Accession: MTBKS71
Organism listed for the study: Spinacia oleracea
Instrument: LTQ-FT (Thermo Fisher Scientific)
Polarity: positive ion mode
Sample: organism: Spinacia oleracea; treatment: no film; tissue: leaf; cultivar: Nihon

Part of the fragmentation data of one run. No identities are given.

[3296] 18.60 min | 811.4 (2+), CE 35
(666.1 19)
(666.8 5)
(679.7 34)
(680.4 40)
(722.6 20)
(727.6 6)
(736.6 100)
(737.5 16)
(787.7 7)
(788.5 9)
(793.0 6)
(793.9 6)
(994.3 6)
(1065.3 12)
(1066.4 6)
(1164.4 20)
(1165.5 14)
(1166.5 5)
(1221.5 9)
(1222.4 7)

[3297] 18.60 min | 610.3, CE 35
(195.1 16)
(236.2 8)
(365.2 15)
(366.3 5)
(368.2 11)
(397.2 94)
(398.2 26)
(436.1 14)
(448.1 100)
(449.2 23)
(577.2 21)
(578.2 8)

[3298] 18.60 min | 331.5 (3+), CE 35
(306.3 9)
(315.6 13)
(316.2 33)
(322.3 18)
(396.7 9)
(424.2 9)
(438.3 9)
(447.4 26)
(452.5 5)
(461.4 100)
(475.3 22)

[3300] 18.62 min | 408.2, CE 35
(162.1 22)
(262.0 57)
(279.1 100)
(333.2 16)

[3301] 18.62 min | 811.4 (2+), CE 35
(666.1 22)
(666.9 6)
(680.1 74)
(680.9 18)
(722.7 19)
(723.4 9)
(727.7 5)
(728.4 4)
(736.6 100)
(737.4 31)
(788.2 16)
(788.9 6)
(793.2 9)
(794.1 8)
(1065.4 6)
(1066.4 8)
(1164.5 15)
(1165.4 23)
(1166.5 7)
(1221.4 7)
(1222.4 12)

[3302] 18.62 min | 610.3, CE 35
(195.2 18)
(236.2 9)
(365.2 14)
(366.2 4)
(368.2 12)
(397.2 97)
(398.3 24)
(436.1 13)
(448.2 100)
(449.2 21)
(577.2 22)
(578.3 9)

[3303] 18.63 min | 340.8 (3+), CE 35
(325.6 22)
(331.8 5)
(438.4 9)
(452.4 9)
(461.3 100)
(475.3 9)

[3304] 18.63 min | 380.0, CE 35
(310.0 9)
(311.2 41)
(312.0 100)

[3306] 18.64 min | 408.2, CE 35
(162.1 21)
(261.4 6)
(262.1 54)
(279.1 100)
(333.2 16)

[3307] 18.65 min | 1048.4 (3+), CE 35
(946.2 17)
(979.5 20)
(985.0 24)
(993.1 30)
(994.1 41)
(994.9 36)
(1002.6 26)
(1011.4 20)
(1012.4 35)
(1014.5 35)
(1015.4 28)
(1017.7 65)
(1018.6 25)
(1021.6 80)
(1023.5 20)
(1024.3 28)
(1027.2 100)
(1028.0 65)
(1378.2 22)
(1459.3 20)
(1490.8 26)
(1491.6 30)

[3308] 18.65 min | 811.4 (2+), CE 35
(308.3 6)
(665.8 20)
(666.5 23)
(679.7 53)
(680.5 58)
(722.6 23)
(723.4 6)
(727.7 9)
(736.3 82)
(737.0 100)
(788.0 26)
(788.9 5)
(793.1 11)
(994.4 7)
(995.4 5)
(1065.3 15)
(1066.4 10)
(1164.5 31)
(1165.5 23)
(1166.5 7)
(1221.5 17)
(1222.5 13)

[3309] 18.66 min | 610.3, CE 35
(195.1 17)
(236.2 10)
(365.2 15)
(366.3 5)
(368.2 13)
(397.2 95)
(398.2 26)
(436.2 12)
(448.2 100)
(449.2 22)
(577.2 26)
(578.2 9)

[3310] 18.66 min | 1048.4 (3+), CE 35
(942.4 16)
(957.5 28)
(973.0 24)
(976.3 20)
(979.3 21)
(988.4 16)
(994.1 33)
(997.9 22)
(1005.9 23)
(1008.6 28)
(1012.2 46)
(1014.0 23)
(1017.8 58)
(1019.4 17)
(1021.3 46)
(1023.4 51)
(1027.2 100)
(1027.8 37)
(1378.2 20)
(1435.6 30)
(1459.8 20)
(1490.6 20)

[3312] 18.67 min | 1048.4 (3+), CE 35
(935.7 10)
(939.6 10)
(973.0 15)
(986.6 10)
(988.2 13)
(994.0 22)
(994.8 15)
(996.3 24)
(1001.1 11)
(1008.9 19)
(1015.0 23)
(1017.7 24)
(1018.4 25)
(1019.7 12)
(1020.8 15)
(1021.7 19)
(1023.6 19)
(1024.2 36)
(1027.5 100)
(1378.9 11)
(1488.6 10)
(1490.9 13)

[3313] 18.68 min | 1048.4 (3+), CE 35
(946.7 11)
(969.1 12)
(987.2 10)
(988.4 13)
(991.8 11)
(994.2 10)
(999.1 11)
(1002.3 12)
(1008.5 13)
(1010.7 11)
(1012.0 21)
(1014.2 28)
(1015.5 14)
(1017.7 30)
(1021.2 37)
(1023.4 45)
(1027.2 100)
(1030.9 11)
(1378.5 16)
(1435.7 27)
(1459.0 11)
(1459.8 13)

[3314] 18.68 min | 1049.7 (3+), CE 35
(958.1 15)
(977.9 15)
(992.3 14)
(993.5 32)
(994.8 50)
(1008.9 25)
(1012.2 17)
(1013.2 15)
(1014.3 23)
(1015.3 18)
(1018.3 51)
(1019.2 15)
(1020.3 17)
(1021.8 46)
(1022.5 14)
(1024.4 45)
(1027.7 100)
(1028.5 21)
(1034.1 17)
(1436.5 18)
(1483.6 16)
(1492.3 18)

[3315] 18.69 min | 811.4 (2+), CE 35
(666.1 24)
(680.0 66)
(680.9 14)
(722.3 10)
(723.0 13)
(727.7 6)
(736.5 100)
(737.4 19)
(788.0 17)
(793.3 6)
(994.3 5)
(1065.4 8)
(1066.4 5)
(1164.5 19)
(1165.5 16)
(1166.5 5)
(1221.5 12)
(1222.4 7)

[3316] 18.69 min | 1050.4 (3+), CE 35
(964.6 24)
(992.9 24)
(994.7 22)
(995.5 54)
(1001.5 25)
(1009.5 31)
(1012.3 24)
(1013.4 23)
(1015.2 53)
(1016.6 44)
(1018.8 100)
(1021.5 26)
(1022.5 77)
(1024.4 57)
(1025.4 22)
(1028.1 76)
(1028.7 94)
(1379.5 24)
(1436.5 22)
(1437.4 36)
(1489.1 22)
(1492.2 27)

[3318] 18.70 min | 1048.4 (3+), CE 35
(959.8 25)
(963.1 22)
(965.2 21)
(994.0 48)
(995.1 22)
(1006.1 21)
(1011.7 25)
(1015.0 48)
(1017.8 45)
(1018.5 30)
(1021.0 50)
(1022.0 69)
(1023.5 53)
(1024.4 29)
(1027.3 100)
(1028.1 30)
(1030.6 28)
(1378.1 22)
(1435.7 23)
(1460.3 24)
(1490.8 28)
(1491.9 22)

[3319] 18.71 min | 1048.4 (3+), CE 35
(937.5 12)
(957.5 21)
(984.7 17)
(988.4 17)
(992.8 16)
(994.1 33)
(1000.5 14)
(1002.3 29)
(1008.7 15)
(1011.6 17)
(1014.1 30)
(1015.3 19)
(1017.8 43)
(1021.3 47)
(1023.8 17)
(1027.2 100)
(1029.5 15)
(1030.7 12)
(1378.2 18)
(1435.4 21)
(1436.1 28)
(1490.6 16)

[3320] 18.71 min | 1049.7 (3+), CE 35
(946.5 19)
(958.3 16)
(970.0 21)
(973.9 22)
(995.2 33)
(1002.7 15)
(1011.5 16)
(1015.1 20)
(1018.4 40)
(1020.4 22)
(1021.6 22)
(1022.6 21)
(1024.1 46)
(1024.8 27)
(1027.9 100)
(1028.8 32)
(1033.7 27)
(1326.5 14)
(1436.5 17)
(1448.3 19)
(1454.1 16)
(1491.2 21)

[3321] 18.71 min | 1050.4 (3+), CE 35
(971.5 30)
(976.8 22)
(980.3 21)
(989.6 21)
(995.2 38)
(1003.1 19)
(1010.1 22)
(1013.5 34)
(1015.3 25)
(1016.1 25)
(1018.8 39)
(1022.2 23)
(1022.9 36)
(1024.7 68)
(1027.7 20)
(1028.5 100)
(1029.4 27)
(1030.9 19)
(1032.0 25)
(1437.5 26)
(1469.7 19)
(1493.3 26)

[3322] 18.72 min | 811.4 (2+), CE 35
(666.1 19)
(666.9 4)
(679.8 30)
(680.4 45)
(722.7 16)
(723.3 5)
(728.1 4)
(736.6 100)
(737.4 17)
(788.2 15)
(793.1 7)
(794.1 5)
(994.3 4)
(1065.4 8)
(1066.4 7)
(1164.4 16)
(1165.5 17)
(1166.5 5)
(1221.5 7)
(1222.4 9)

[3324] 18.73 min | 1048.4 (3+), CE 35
(958.0 26)
(970.7 18)
(988.8 25)
(991.2 18)
(994.0 25)
(994.8 25)
(1001.4 19)
(1002.6 30)
(1011.7 21)
(1014.2 48)
(1018.0 22)
(1018.6 27)
(1021.3 46)
(1023.6 50)
(1027.3 100)
(1027.9 37)
(1407.2 17)
(1435.5 17)
(1436.5 29)
(1453.1 18)
(1479.6 18)
(1490.7 46)

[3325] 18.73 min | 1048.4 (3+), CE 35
(885.9 29)
(963.2 22)
(993.9 20)
(994.8 28)
(996.2 26)
(998.8 22)
(1000.2 33)
(1001.0 23)
(1002.3 33)
(1012.3 24)
(1014.5 22)
(1017.8 93)
(1021.2 39)
(1021.9 30)
(1023.4 66)
(1024.0 28)
(1027.3 100)
(1030.7 19)
(1345.3 19)
(1435.3 21)
(1459.9 19)
(1488.3 30)

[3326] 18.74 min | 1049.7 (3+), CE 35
(958.0 19)
(970.9 28)
(974.0 36)
(988.3 17)
(989.1 17)
(994.4 19)
(1003.2 31)
(1008.9 17)
(1014.7 30)
(1015.5 23)
(1018.3 62)
(1021.2 22)
(1022.1 40)
(1024.0 36)
(1025.1 29)
(1027.8 100)
(1028.6 21)
(1030.1 28)
(1436.6 26)
(1437.7 20)
(1460.6 18)
(1489.1 17)

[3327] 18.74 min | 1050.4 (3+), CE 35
(973.6 11)
(989.5 20)
(993.5 12)
(995.0 23)
(995.7 19)
(1003.8 29)
(1009.6 18)
(1012.4 19)
(1013.4 16)
(1015.4 20)
(1018.7 46)
(1019.5 30)
(1022.0 11)
(1022.7 40)
(1024.7 24)
(1025.4 14)
(1028.6 100)
(1379.8 11)
(1405.0 16)
(1429.0 11)
(1437.6 24)
(1492.5 11)

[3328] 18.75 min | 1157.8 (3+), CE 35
(1015.8 13)
(1129.4 35)
(1132.6 100)
(1923.6 8)

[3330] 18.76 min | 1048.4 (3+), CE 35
(948.4 18)
(970.3 32)
(972.9 33)
(988.4 26)
(993.0 18)
(1002.5 20)
(1008.8 18)
(1012.0 32)
(1012.8 22)
(1014.4 24)
(1015.2 37)
(1017.3 28)
(1018.5 39)
(1021.5 33)
(1022.3 22)
(1023.5 33)
(1024.3 25)
(1027.3 100)
(1027.9 40)
(1377.8 22)
(1407.0 18)
(1490.9 29)

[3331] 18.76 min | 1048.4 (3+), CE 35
(934.7 20)
(957.5 33)
(965.9 19)
(982.7 19)
(986.2 19)
(991.9 32)
(994.2 54)
(1000.7 17)
(1008.4 19)
(1011.8 49)
(1014.1 31)
(1015.0 20)
(1017.4 58)
(1018.2 48)
(1019.5 23)
(1021.4 57)
(1023.7 87)
(1027.2 100)
(1435.7 50)
(1458.3 25)
(1478.2 20)
(1490.7 37)

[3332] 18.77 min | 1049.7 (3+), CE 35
(948.3 12)
(980.3 15)
(992.4 31)
(994.6 20)
(995.3 15)
(1003.1 20)
(1009.8 12)
(1011.6 12)
(1012.7 17)
(1014.6 24)
(1015.7 22)
(1018.5 39)
(1021.7 33)
(1024.2 21)
(1027.8 100)
(1028.9 14)
(1030.3 13)
(1293.8 14)
(1408.0 12)
(1436.4 15)
(1488.7 14)
(1491.1 23)

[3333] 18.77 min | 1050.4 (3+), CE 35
(980.4 12)
(981.7 15)
(985.9 11)
(986.9 19)
(994.9 17)
(995.7 34)
(1009.6 18)
(1012.7 14)
(1013.3 16)
(1014.1 12)
(1015.2 23)
(1016.7 15)
(1018.9 61)
(1022.5 40)
(1024.1 16)
(1024.8 46)
(1028.2 100)
(1034.4 14)
(1379.9 18)
(1437.6 20)
(1489.5 12)
(1492.1 20)

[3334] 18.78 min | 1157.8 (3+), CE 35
(1602.9 100)

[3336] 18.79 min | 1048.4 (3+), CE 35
(957.9 25)
(967.2 18)
(973.3 28)
(985.4 17)
(992.0 22)
(994.4 28)
(995.0 19)
(1001.0 19)
(1012.0 27)
(1013.8 18)
(1014.7 27)
(1017.9 66)
(1019.0 16)
(1021.6 39)
(1023.6 39)
(1024.4 17)
(1027.2 100)
(1028.0 42)
(1435.8 20)
(1453.1 16)
(1459.7 21)
(1491.3 16)

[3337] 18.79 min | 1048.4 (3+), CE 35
(951.6 30)
(992.8 47)
(994.2 26)
(1002.2 30)
(1008.5 25)
(1011.7 24)
(1012.4 36)
(1014.3 48)
(1015.8 28)
(1017.7 88)
(1021.3 91)
(1023.5 100)
(1024.7 23)
(1026.9 48)
(1027.6 72)
(1332.0 26)
(1345.9 27)
(1427.4 23)
(1435.8 23)
(1451.0 21)
(1453.2 21)
(1490.7 42)

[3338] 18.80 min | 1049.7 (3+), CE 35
(963.5 16)
(971.0 15)
(988.6 10)
(989.7 10)
(993.0 10)
(994.4 24)
(1000.6 15)
(1002.9 15)
(1015.0 11)
(1018.3 45)
(1019.5 21)
(1021.7 28)
(1022.7 16)
(1024.2 56)
(1027.9 100)
(1378.6 10)
(1404.2 11)
(1406.2 10)
(1436.3 18)
(1437.0 18)
(1491.2 13)
(1492.1 10)

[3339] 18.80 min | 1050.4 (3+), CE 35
(959.4 17)
(965.7 16)
(973.9 19)
(986.1 23)
(987.3 24)
(993.0 29)
(995.4 26)
(1002.6 20)
(1010.1 18)
(1011.8 19)
(1013.0 24)
(1015.4 33)
(1016.4 26)
(1017.4 21)
(1018.9 87)
(1022.6 58)
(1024.6 50)
(1028.5 100)
(1030.6 22)
(1437.6 37)
(1492.8 23)
(1493.6 17)

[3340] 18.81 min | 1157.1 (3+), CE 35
(820.3 22)
(927.2 58)
(1098.8 100)
(1391.5 27)

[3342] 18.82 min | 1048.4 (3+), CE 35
(980.0 10)
(986.6 8)
(987.9 11)
(989.1 11)
(993.2 10)
(994.0 13)
(994.8 25)
(1000.1 10)
(1008.5 14)
(1011.4 9)
(1012.3 13)
(1014.2 12)
(1015.1 9)
(1016.0 9)
(1018.1 39)
(1021.4 22)
(1023.6 22)
(1027.5 100)
(1033.2 14)
(1435.4 15)
(1436.3 11)
(1490.7 12)

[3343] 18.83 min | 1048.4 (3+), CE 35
(963.2 33)
(967.0 39)
(969.1 24)
(986.1 24)
(988.3 40)
(991.7 29)
(992.7 24)
(994.3 46)
(1000.0 24)
(1006.3 24)
(1014.2 43)
(1015.6 54)
(1017.4 39)
(1018.1 41)
(1019.7 30)
(1021.4 62)
(1022.0 26)
(1023.5 68)
(1027.2 100)
(1418.5 33)
(1435.3 43)
(1482.0 27)

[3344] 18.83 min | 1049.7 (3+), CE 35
(963.6 15)
(966.4 19)
(973.4 21)
(992.2 17)
(994.5 14)
(995.6 14)
(1007.0 18)
(1009.1 16)
(1010.9 13)
(1012.7 17)
(1014.8 30)
(1016.0 15)
(1018.5 49)
(1021.9 51)
(1024.2 51)
(1027.6 100)
(1028.5 25)
(1379.2 22)
(1435.8 15)
(1437.6 24)
(1491.2 16)
(1492.2 15)

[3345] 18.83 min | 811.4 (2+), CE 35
(666.1 21)
(666.9 4)
(679.8 30)
(680.5 48)
(722.6 15)
(727.9 9)
(736.6 100)
(737.4 15)
(788.1 15)
(793.1 8)
(1065.4 9)
(1066.4 8)
(1164.4 18)
(1165.5 13)
(1166.5 4)
(1221.5 10)
(1222.5 8)

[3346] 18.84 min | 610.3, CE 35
(195.1 17)
(236.1 8)
(365.2 14)
(366.2 4)
(368.2 11)
(397.3 100)
(398.3 20)
(436.1 10)
(448.2 92)
(449.2 21)
(577.2 23)
(578.2 8)

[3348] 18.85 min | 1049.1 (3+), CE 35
(965.1 19)
(969.5 24)
(973.3 22)
(982.1 24)
(986.8 20)
(987.6 22)
(989.0 31)
(994.4 69)
(1008.6 26)
(1011.8 39)
(1012.5 23)
(1014.8 39)
(1017.2 21)
(1018.2 45)
(1021.4 25)
(1023.5 36)
(1026.8 23)
(1027.6 100)
(1028.6 22)
(1029.9 20)
(1436.0 18)
(1491.2 22)

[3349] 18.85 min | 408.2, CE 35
(162.1 18)
(262.0 43)
(279.1 100)
(333.2 8)

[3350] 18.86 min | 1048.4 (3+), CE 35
(963.5 23)
(966.9 11)
(969.2 11)
(973.0 18)
(994.2 41)
(1000.5 11)
(1006.5 12)
(1008.4 23)
(1012.2 10)
(1014.4 24)
(1017.4 22)
(1018.1 18)
(1021.1 39)
(1023.6 34)
(1024.6 11)
(1027.3 100)
(1369.8 12)
(1403.3 16)
(1435.7 15)
(1453.4 13)
(1459.3 13)
(1490.8 17)

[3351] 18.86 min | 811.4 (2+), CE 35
(666.1 22)
(666.8 4)
(679.8 38)
(680.5 36)
(722.6 18)
(727.6 5)
(736.5 100)
(737.4 20)
(788.0 13)
(788.9 5)
(793.1 7)
(794.0 5)
(994.4 4)
(1065.4 9)
(1066.4 6)
(1164.5 19)
(1165.5 13)
(1166.5 4)
(1221.5 9)
(1222.5 8)

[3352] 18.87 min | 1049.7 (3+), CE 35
(967.3 14)
(979.5 14)
(985.1 13)
(987.4 11)
(988.7 19)
(991.8 12)
(993.2 14)
(994.4 30)
(995.2 21)
(1012.2 14)
(1014.7 34)
(1015.8 17)
(1018.3 60)
(1020.2 11)
(1021.6 23)
(1024.2 43)
(1027.9 100)
(1378.7 11)
(1436.3 14)
(1460.2 13)
(1489.0 13)
(1491.9 19)

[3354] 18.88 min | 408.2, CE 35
(162.1 21)
(261.3 5)
(262.0 39)
(279.1 100)
(333.2 8)

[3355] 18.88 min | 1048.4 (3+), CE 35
(967.6 29)
(988.1 28)
(992.6 46)
(994.2 42)
(994.9 30)
(1000.6 34)
(1002.6 30)
(1012.2 24)
(1014.3 76)
(1017.0 30)
(1018.1 87)
(1021.5 68)
(1023.4 70)
(1024.4 46)
(1027.2 95)
(1027.8 100)
(1377.9 26)
(1379.2 25)
(1435.9 50)
(1459.1 25)
(1488.4 33)
(1491.5 65)

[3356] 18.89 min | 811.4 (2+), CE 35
(421.3 5)
(666.1 37)
(667.1 8)
(680.0 100)
(681.0 16)
(722.6 28)
(723.5 7)
(727.9 9)
(736.2 86)
(736.9 100)
(788.1 21)
(789.0 8)
(793.1 11)
(794.1 6)
(994.4 8)
(1065.4 17)
(1066.4 9)
(1164.4 33)
(1165.5 23)
(1166.4 6)
(1221.5 14)
(1222.5 14)

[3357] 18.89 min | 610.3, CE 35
(195.1 18)
(236.1 8)
(365.2 14)
(366.3 4)
(368.2 11)
(397.3 95)
(398.4 19)
(436.0 12)
(448.2 100)
(449.2 20)
(577.2 25)
(578.3 8)

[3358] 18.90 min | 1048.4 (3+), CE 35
(973.4 12)
(979.8 14)
(984.9 14)
(987.6 28)
(988.7 21)
(994.1 15)
(1003.0 12)
(1008.3 25)
(1011.6 16)
(1012.3 21)
(1014.2 19)
(1015.0 15)
(1017.7 34)
(1021.5 31)
(1023.5 59)
(1027.3 100)
(1363.6 12)
(1378.3 19)
(1427.0 13)
(1435.4 27)
(1459.7 22)
(1490.6 27)

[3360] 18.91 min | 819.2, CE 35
(333.1 99)
(495.1 89)
(657.0 32)
(665.8 15)
(666.5 16)
(679.9 94)
(680.9 17)
(687.9 33)
(688.8 16)
(722.8 26)
(730.7 14)
(735.5 16)
(736.6 100)
(744.4 17)
(768.9 13)
(777.8 61)
(779.0 14)
(786.3 68)
(787.1 61)
(787.9 16)
(796.1 12)
(800.8 26)

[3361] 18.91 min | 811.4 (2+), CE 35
(308.2 4)
(666.1 25)
(666.9 6)
(679.8 33)
(680.5 51)
(722.7 19)
(727.8 9)
(736.6 100)
(737.5 16)
(787.7 6)
(788.4 10)
(793.1 7)
(994.3 5)
(1065.3 8)
(1066.4 8)
(1164.4 20)
(1165.5 15)
(1166.5 5)
(1221.5 9)
(1222.5 10)

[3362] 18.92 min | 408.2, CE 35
(162.0 19)
(259.1 5)
(260.1 11)
(261.5 18)
(262.2 32)
(279.1 100)
(333.2 9)

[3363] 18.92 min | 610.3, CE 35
(195.1 17)
(236.2 9)
(365.2 14)
(366.3 6)
(368.2 12)
(397.2 100)
(398.3 24)
(436.2 11)
(448.1 96)
(449.2 23)
(577.2 25)
(578.3 7)

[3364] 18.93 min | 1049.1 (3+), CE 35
(957.9 18)
(973.4 16)
(988.9 19)
(992.0 18)
(994.3 41)
(1002.3 24)
(1012.1 29)
(1014.3 69)
(1015.8 23)
(1017.9 29)
(1018.7 24)
(1021.4 31)
(1023.3 16)
(1024.3 27)
(1026.9 16)
(1027.6 100)
(1378.2 28)
(1422.1 19)
(1435.7 25)
(1488.5 16)
(1490.7 18)
(1491.4 23)

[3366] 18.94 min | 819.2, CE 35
(333.2 52)
(472.4 20)
(495.1 58)
(642.4 17)
(656.8 22)
(666.1 48)
(679.9 80)
(687.8 24)
(722.4 21)
(727.6 11)
(730.4 16)
(736.5 100)
(744.3 37)
(744.9 19)
(760.3 11)
(777.7 37)
(778.5 41)
(786.2 73)
(787.1 60)
(795.6 12)
(800.7 16)
(801.3 29)

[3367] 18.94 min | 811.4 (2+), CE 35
(665.7 13)
(666.4 13)
(680.0 72)
(680.9 13)
(722.6 15)
(727.6 4)
(736.5 100)
(737.4 19)
(787.8 6)
(788.4 10)
(793.2 6)
(994.4 6)
(1065.4 8)
(1066.4 4)
(1164.5 20)
(1165.4 15)
(1166.5 5)
(1221.5 10)
(1222.5 10)

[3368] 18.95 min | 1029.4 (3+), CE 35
(951.4 15)
(952.3 15)
(954.7 16)
(960.1 17)
(969.5 29)
(975.4 64)
(992.9 21)
(999.0 25)
(999.8 17)
(1001.2 17)
(1002.4 50)
(1003.1 18)
(1008.5 100)
(1012.0 14)
(1350.1 21)
(1407.4 16)
(1408.2 21)
(1430.7 17)
(1431.7 14)
(1453.7 17)
(1462.2 22)
(1463.0 20)

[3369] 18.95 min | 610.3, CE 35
(195.2 19)
(236.2 10)
(365.2 14)
(366.3 4)
(368.1 13)
(397.2 95)
(398.2 27)
(436.2 11)
(448.2 100)
(449.3 24)
(577.2 22)
(578.2 9)

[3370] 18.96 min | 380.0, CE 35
(310.1 9)
(311.1 36)
(311.9 100)
